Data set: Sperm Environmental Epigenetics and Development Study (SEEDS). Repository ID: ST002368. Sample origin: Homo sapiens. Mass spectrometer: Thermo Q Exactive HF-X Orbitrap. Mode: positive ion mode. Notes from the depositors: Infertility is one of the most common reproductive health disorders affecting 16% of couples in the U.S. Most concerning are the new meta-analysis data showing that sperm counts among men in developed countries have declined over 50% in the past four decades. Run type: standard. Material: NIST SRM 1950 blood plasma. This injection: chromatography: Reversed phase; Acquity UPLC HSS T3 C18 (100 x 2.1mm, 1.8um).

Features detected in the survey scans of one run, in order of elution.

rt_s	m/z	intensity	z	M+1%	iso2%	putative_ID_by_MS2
43	93.0547	2.1e7	-	-	-
43	75.0441	1.6e7	-	-	-
43	132.1019	1.5e7	-	-	-
43	118.1226	1.3e7	-	-	-
46	187.0578	7.0e7	-	-	-
46	293.0978	4.7e7	-	-	-	EDTA, C10H16N2O8 [M+H]+
46	130.0864	1.4e7	-	-	-
46	129.0547	1.3e7	-	-	-
46	346.0093	1.3e7	1	8	-
47	119.0163	3.8e7	-	-	-	C4H7O2S+
49	134.1176	1.4e7	1	6	-
51	160.1333	3.0e7	1	8	-	C8H18NO2+
56	140.0683	2.7e7	1	6	-
57	118.0863	1.1e9	1	5	-
57	72.0809	1.6e8	1	5	-
57	140.0683	2.2e7	1	7	-
59	186.1126	2.6e7	-	-	-
60	204.1231	1.1e8	1	10	-	C9H18NO4+
60	118.1227	2.0e7	-	-	-
60	150.9690	1.8e7	-	-	-
60	102.9704	1.6e7	1	1	-
60	148.0969	1.5e7	-	-	-	C6H14NO3+
60	163.9767	1.5e7	1	2	-
62	134.1176	1.4e7	1	7	-
65	190.9638	4.2e7	1	4	4
66	133.0319	7.6e7	-	-	-	C5H9O2S+
66	155.0283	7.3e7	2	11	-
66	174.9915	2.6e7	1	5	-
66	233.9822	2.0e7	-	-	-
66	113.0210	1.9e7	-	-	-
66	234.9899	1.6e7	-	-	-
66	135.0029	1.6e7	-	-	-
70	191.0176	2.4e7	-	-	-
70	148.0428	2.0e7	-	-	-	C5H10NO2S+
70	170.0327	1.7e7	-	-	-
71	223.0637	2.4e7	-	-	-
71	185.0306	1.6e7	-	-	-	C5H5N4O4+
73	215.0162	2.3e7	1	6	-
78	159.0279	2.4e7	-	-	-
78	102.9704	1.8e7	-	-	-
78	132.9584	1.4e7	-	-	-
81	150.9691	1.5e7	-	-	-
87	150.9690	1.6e7	-	-	-
91	120.9810	1.4e7	-	-	-
93	150.9690	1.6e7	-	-	-
94	118.1227	1.5e7	-	-	-
94	165.0544	1.4e7	-	-	-
94	132.9584	1.4e7	1	2	-
96	182.0813	6.4e8	1	10	1
96	136.0758	1.2e8	1	9	-	C8H10NO+
96	223.0637	2.5e7	1	7	10
96	204.0632	2.5e7	-	-	-
96	95.0492	1.5e7	-	-	-
97	102.9704	2.0e7	-	-	-
100	150.9690	1.6e7	-	-	-
103	102.9704	1.9e7	-	-	-
105	136.9533	1.5e7	1	2	-
105	120.9810	1.5e7	-	-	-
108	86.0965	1.9e8	1	7	-
109	132.1020	8.6e8	1	7	-
113	127.0367	1.1e8	1	4	-
113	204.9794	2.0e7	-	-	-
113	189.0072	1.7e7	-	-	-
116	86.0964	1.3e8	-	-	-
118	132.1020	1.3e9	1	7	-
118	154.0840	2.4e7	-	-	-
119	231.0839	2.4e7	1	9	-
120	102.9704	1.9e7	-	-	-
129	136.9533	1.5e7	-	-	-
131	102.9704	2.0e7	-	-	-
131	118.1227	1.5e7	-	-	-
131	132.9584	1.4e7	-	-	-
132	73.0649	1.4e7	1	4	-
137	223.0638	2.0e7	-	-	-
143	118.1228	2.0e7	-	-	-
145	223.0637	2.0e7	-	-	-
145	150.9690	1.9e7	1	3	-
146	118.1228	1.9e7	-	-	-
149	163.9767	1.8e7	-	-	-
149	102.9704	1.7e7	-	-	-
151	118.1227	2.0e7	-	-	-
157	150.9690	2.0e7	1	2	-
157	175.0479	1.5e7	-	-	-
158	118.1228	1.9e7	-	-	-
161	132.9584	2.0e7	-	-	-
161	150.9690	2.0e7	1	2	-
169	132.9584	1.9e7	-	-	-
169	150.9690	1.9e7	-	-	-
175	118.1227	2.0e7	-	-	-
175	116.9861	1.9e7	-	-	-
183	209.0921	2.1e7	-	-	-	Kynurenine, C10H12N2O3 [M+H]+
184	132.9584	2.1e7	-	-	-
184	134.9965	1.3e7	-	-	-
192	173.0786	1.7e7	-	-	-
195	116.9860	2.2e7	-	-	-
196	163.9767	2.2e7	-	-	-
196	118.1227	1.9e7	-	-	-
196	134.9965	1.4e7	-	-	-
198	164.9846	2.6e7	-	-	-
201	132.9584	1.9e7	-	-	-
203	223.0637	1.5e7	-	-	-
205	120.0809	2.2e8	1	9	1	C8H10N+
205	167.0895	4.3e7	1	14	-
206	116.9860	2.5e7	-	-	-
206	134.9965	1.4e7	-	-	-
210	116.9861	2.6e7	-	-	-
210	150.9690	1.6e7	-	-	-
210	134.9965	1.6e7	-	-	-
213	100.0757	1.5e7	-	-	-
216	116.9860	2.7e7	-	-	-
216	149.0123	1.5e7	-	-	-
221	132.9584	2.0e7	-	-	-
221	149.0123	1.5e7	-	-	-
224	116.9860	3.0e7	-	-	-
225	118.1228	1.9e7	-	-	-
227	150.9690	1.5e7	-	-	-
235	118.1227	2.0e7	-	-	-
235	149.0123	1.9e7	-	-	-
236	134.9966	1.6e7	-	-	-
238	118.1228	1.7e7	-	-	-
239	174.0527	4.1e7	-	-	-
239	152.0708	3.1e7	-	-	-
241	149.0123	1.9e7	-	-	-
241	132.9584	1.9e7	-	-	-
253	118.1227	2.0e7	-	-	-
253	134.9966	1.6e7	-	-	-
268	205.0972	9.7e8	1	12	1
268	188.0707	9.7e8	1	12	-
268	146.0602	7.4e7	-	-	-
268	227.0791	5.1e7	-	-	-
268	144.0809	4.3e7	1	11	-
268	159.0918	3.6e7	-	-	-
268	132.0809	2.2e7	-	-	-
268	170.0602	1.8e7	1	11	-
271	116.9860	3.6e7	-	-	-
272	149.0123	2.6e7	-	-	-
272	118.1227	2.0e7	-	-	-
272	134.9966	1.6e7	-	-	-
274	116.9861	3.4e7	-	-	-
278	132.9584	1.8e7	-	-	-
280	149.0123	2.9e7	-	-	-
280	173.0289	2.1e7	-	-	-
280	134.9965	1.6e7	1	2	-
283	141.0523	1.9e7	-	-	-
286	134.9965	1.5e7	-	-	-
290	116.9860	3.6e7	-	-	-
290	132.9584	1.8e7	-	-	-
292	149.0123	3.1e7	-	-	-
292	134.9965	1.6e7	-	-	-
295	181.0721	7.6e7	-	-	-
295	118.1228	2.1e7	-	-	-
298	116.9861	3.5e7	-	-	-
299	157.0837	1.4e7	1	6	-
303	116.9860	3.7e7	-	-	-
304	181.0721	1.4e7	-	-	-
307	149.0123	3.5e7	-	-	-
309	134.9966	1.6e7	-	-	-
310	149.0122	3.4e7	-	-	-
312	139.0731	2.2e7	-	-	-
312	118.1227	2.1e7	-	-	-
312	132.9584	1.7e7	-	-	-
312	261.1308	1.7e7	-	-	-
315	134.9966	1.6e7	-	-	-
316	139.0731	2.4e7	-	-	-
318	118.1227	2.2e7	-	-	-
319	116.9860	4.0e7	-	-	-
319	149.0123	3.9e7	-	-	-
321	139.0731	2.5e7	-	-	-
327	202.0475	1.8e7	1	8	-
332	134.9966	1.6e7	-	-	-
343	116.9861	3.9e7	-	-	-
352	149.0123	4.5e7	-	-	-
357	196.0030	1.4e7	-	-	-
357	118.9791	1.3e7	-	-	-
360	134.9966	1.5e7	-	-	-
361	149.0123	4.8e7	-	-	-
361	132.9584	1.7e7	-	-	-
361	118.9791	1.4e7	-	-	-
364	232.9856	1.5e7	-	-	-
374	139.0732	3.0e7	-	-	-
377	118.9791	1.4e7	-	-	-
384	132.9584	1.7e7	-	-	-
387	149.0123	5.2e7	-	-	-
387	116.9860	4.5e7	-	-	-
387	173.0289	2.8e7	-	-	-
387	163.9768	2.6e7	-	-	-
387	196.0030	1.7e7	-	-	-
393	290.1386	3.9e7	-	-	-	Benzoylecgonine, C16H19NO4 [M+H]+
393	118.1228	2.3e7	-	-	-
402	139.0731	3.5e7	-	-	-
404	132.9584	1.7e7	-	-	-
404	134.9966	1.4e7	-	-	-
406	118.1227	2.3e7	-	-	-
410	149.0123	5.5e7	-	-	-
410	163.9768	2.6e7	-	-	-
410	118.1227	2.4e7	-	-	-
410	118.9791	1.5e7	-	-	-
410	166.9850	1.3e7	-	-	-
418	118.9791	1.3e7	-	-	-
421	149.0123	5.9e7	-	-	-
421	116.9860	4.7e7	-	-	-
421	132.9584	1.7e7	-	-	-
421	166.9850	1.4e7	-	-	-
421	134.9966	1.4e7	-	-	-
429	116.9860	4.7e7	-	-	-
429	139.0731	3.9e7	-	-	-
430	149.0123	5.8e7	-	-	-
440	164.9846	5.5e7	-	-	-
440	163.9768	2.8e7	-	-	-
440	118.1228	2.3e7	-	-	-
440	132.9584	1.7e7	-	-	-
440	239.0891	1.6e7	1	10	-
441	166.9850	1.5e7	-	-	-
447	132.9584	1.5e7	-	-	-
449	196.0030	2.1e7	-	-	-
450	149.0123	6.4e7	-	-	-
450	173.0290	3.1e7	-	-	-
450	118.9792	1.7e7	-	-	-
450	166.9850	1.6e7	-	-	-
450	134.9966	1.3e7	-	-	-
452	132.9584	1.7e7	-	-	-
458	116.9860	4.7e7	-	-	-
461	149.0123	6.5e7	-	-	-
461	118.1228	2.5e7	-	-	-
464	116.9861	5.0e7	-	-	-
466	149.0123	6.5e7	-	-	-
466	173.0290	3.1e7	-	-	-
466	196.0031	2.1e7	-	-	-
466	118.9791	1.9e7	-	-	-
466	132.9584	1.7e7	-	-	-
467	166.9850	1.7e7	-	-	-
472	151.0054	1.3e7	-	-	-
473	116.9860	4.8e7	-	-	-
473	139.0732	4.2e7	-	-	-
473	196.0031	2.2e7	-	-	-
473	176.0708	2.2e7	-	-	-	C10H10NO2+
473	198.0527	1.6e7	-	-	-
486	116.9861	4.8e7	-	-	-
493	116.9860	4.9e7	-	-	-
493	118.9791	2.0e7	-	-	-
493	166.9850	1.9e7	-	-	-
495	149.0123	7.4e7	-	-	-
495	173.0289	3.0e7	-	-	-
495	132.9584	1.8e7	-	-	-
496	118.9791	1.8e7	-	-	-
501	166.9850	2.1e7	-	-	-
501	151.0054	1.6e7	-	-	-
501	134.1177	1.3e7	-	-	-
506	118.1227	2.6e7	-	-	-
507	116.9861	4.9e7	-	-	-
512	149.0123	7.3e7	-	-	-
512	132.9584	1.9e7	-	-	-
513	116.9860	5.2e7	-	-	-
513	139.0731	5.1e7	-	-	-
513	118.1227	2.6e7	-	-	-
513	118.9791	2.2e7	-	-	-
519	196.0030	2.6e7	-	-	-
519	166.9850	2.4e7	-	-	-
519	132.9584	2.0e7	-	-	-
525	185.1150	3.6e7	1	8	-
528	151.0054	2.0e7	-	-	-
530	149.0123	7.8e7	-	-	-
530	134.1177	1.4e7	-	-	-
531	116.9860	5.2e7	-	-	-
531	205.0602	4.6e7	1	6	-
531	183.0783	3.5e7	1	6	-
531	163.9768	3.2e7	-	-	-
531	173.0290	2.8e7	-	-	-
531	166.9850	2.4e7	-	-	-
539	139.0731	5.1e7	-	-	-
544	132.9584	2.1e7	-	-	-
547	116.9860	5.3e7	-	-	-
547	211.0941	2.2e7	1	9	-
548	173.0289	2.6e7	-	-	-
550	149.0123	8.0e7	-	-	-
551	116.9861	5.0e7	-	-	-
557	227.1255	7.7e7	1	11	-
557	195.0994	5.6e7	1	9	-
557	187.1331	2.9e7	1	11	-	C10H19O3+
557	109.1014	2.4e7	1	9	-
560	149.0123	8.0e7	-	-	-
560	139.0731	5.6e7	-	-	-
560	166.9850	2.7e7	-	-	-
560	173.0290	2.6e7	-	-	-
560	118.9791	2.5e7	1	2	-
560	151.0054	2.2e7	-	-	-
560	134.1177	1.4e7	-	-	-
565	116.9860	5.1e7	-	-	-
566	149.0123	8.4e7	-	-	-
566	164.9846	8.1e7	1	3	-
568	132.9584	2.2e7	-	-	-
570	116.9860	5.5e7	-	-	-
570	173.0289	2.7e7	-	-	-
570	118.9791	2.6e7	1	2	-
571	118.1228	2.5e7	-	-	-
577	149.0123	8.6e7	-	-	-
577	163.9768	3.3e7	-	-	-
577	151.0054	2.4e7	-	-	-
582	149.0123	8.9e7	-	-	-
582	139.0731	6.2e7	-	-	-
582	166.9850	3.0e7	-	-	-
582	132.9584	1.8e7	-	-	-
582	134.1177	1.4e7	-	-	-
582	99.0805	1.3e7	-	-	-
585	139.0732	5.2e7	-	-	-
586	118.1228	2.5e7	-	-	-
588	166.9850	2.9e7	-	-	-
589	149.0123	9.1e7	-	-	-
589	132.9584	1.8e7	-	-	-
594	116.9860	5.3e7	-	-	-
596	118.9791	2.4e7	-	-	-
597	149.0123	8.9e7	-	-	-
597	151.0054	2.4e7	-	-	-
597	173.0289	2.3e7	-	-	-
597	132.9584	1.8e7	-	-	-
597	134.1176	1.5e7	-	-	-
597	168.9804	1.3e7	-	-	-
599	120.9795	1.3e7	-	-	-
606	116.9860	5.5e7	-	-	-
606	118.1228	2.7e7	-	-	-
612	139.0731	6.5e7	-	-	-
612	132.9584	1.6e7	-	-	-
618	118.9791	2.3e7	-	-	-
618	259.0940	1.8e7	-	-	-
620	245.1149	2.8e7	-	-	-
620	151.0054	2.3e7	-	-	-
621	118.1227	2.9e7	-	-	-
621	118.9791	2.3e7	-	-	-
621	120.9795	1.5e7	-	-	-
623	149.0123	9.3e7	-	-	-
623	139.0731	6.7e7	-	-	-
623	173.0290	2.2e7	-	-	-
623	134.1177	1.5e7	-	-	-
628	118.1228	2.9e7	-	-	-
628	118.9792	2.4e7	-	-	-
631	149.0123	9.6e7	-	-	-
641	120.9795	1.7e7	-	-	-
641	134.1177	1.6e7	-	-	-
644	116.9861	5.2e7	-	-	-
646	149.0123	9.8e7	-	-	-
646	118.9791	2.5e7	-	-	-
648	116.9860	5.8e7	-	-	-
648	151.0054	2.3e7	-	-	-
648	99.0805	1.5e7	-	-	-
648	182.0237	1.5e7	-	-	-
654	139.0731	7.2e7	-	-	-
654	118.1228	2.8e7	-	-	-
654	120.9795	1.6e7	-	-	-
654	134.1177	1.6e7	-	-	-
654	168.9805	1.4e7	-	-	-
666	149.0123	1.0e8	-	-	-
666	139.0731	7.5e7	-	-	-
666	116.9860	5.9e7	-	-	-
666	196.0030	3.1e7	1	2	-
667	151.0054	2.4e7	-	-	-
667	134.1177	1.7e7	-	-	-
681	245.0785	1.7e7	1	12	-
681	239.1618	1.5e7	1	12	-
686	149.0123	1.1e8	-	-	-
686	118.9791	2.3e7	-	-	-
686	120.9795	1.9e7	-	-	-
686	134.1177	1.7e7	-	-	-
686	168.9804	1.6e7	-	-	-
687	273.1096	1.5e7	-	-	-
690	151.0054	2.4e7	-	-	-
693	118.1228	3.1e7	-	-	-
696	180.1360	2.8e7	1	10	-
700	173.0289	1.7e7	-	-	-
701	134.1177	1.7e7	-	-	-
703	149.0123	1.1e8	-	-	-
703	118.9791	2.3e7	-	-	-
703	182.0237	1.6e7	-	-	-
704	116.9860	5.7e7	-	-	-
704	118.1227	3.2e7	-	-	-
704	266.1726	2.9e7	-	-	-
704	120.9795	1.9e7	-	-	-
704	168.9804	1.6e7	-	-	-
704	244.1908	1.6e7	-	-	-	C13H26NO3+
709	185.0963	2.2e7	-	-	-
712	167.0856	4.1e7	-	-	-
712	118.9791	2.1e7	-	-	-
712	134.1177	1.8e7	-	-	-
713	228.1959	1.1e8	1	14	-	C13H26NO2+
713	282.2040	8.9e7	1	15	-
713	149.0122	8.6e7	-	-	-
713	250.1778	5.9e7	1	14	-
716	139.0732	7.8e7	-	-	-
716	116.9861	5.8e7	-	-	-
718	149.0123	1.1e8	-	-	-
719	151.0054	2.3e7	-	-	-
719	118.9791	2.1e7	-	-	-
724	134.1177	1.7e7	-	-	-
727	274.2740	3.5e7	1	18	-
727	118.1227	3.1e7	-	-	-
727	118.9791	2.2e7	-	-	-
731	139.0731	8.2e7	-	-	-
731	116.9860	5.8e7	-	-	-
731	120.9795	2.1e7	-	-	-
731	134.1177	1.7e7	-	-	-
731	182.0237	1.6e7	-	-	-
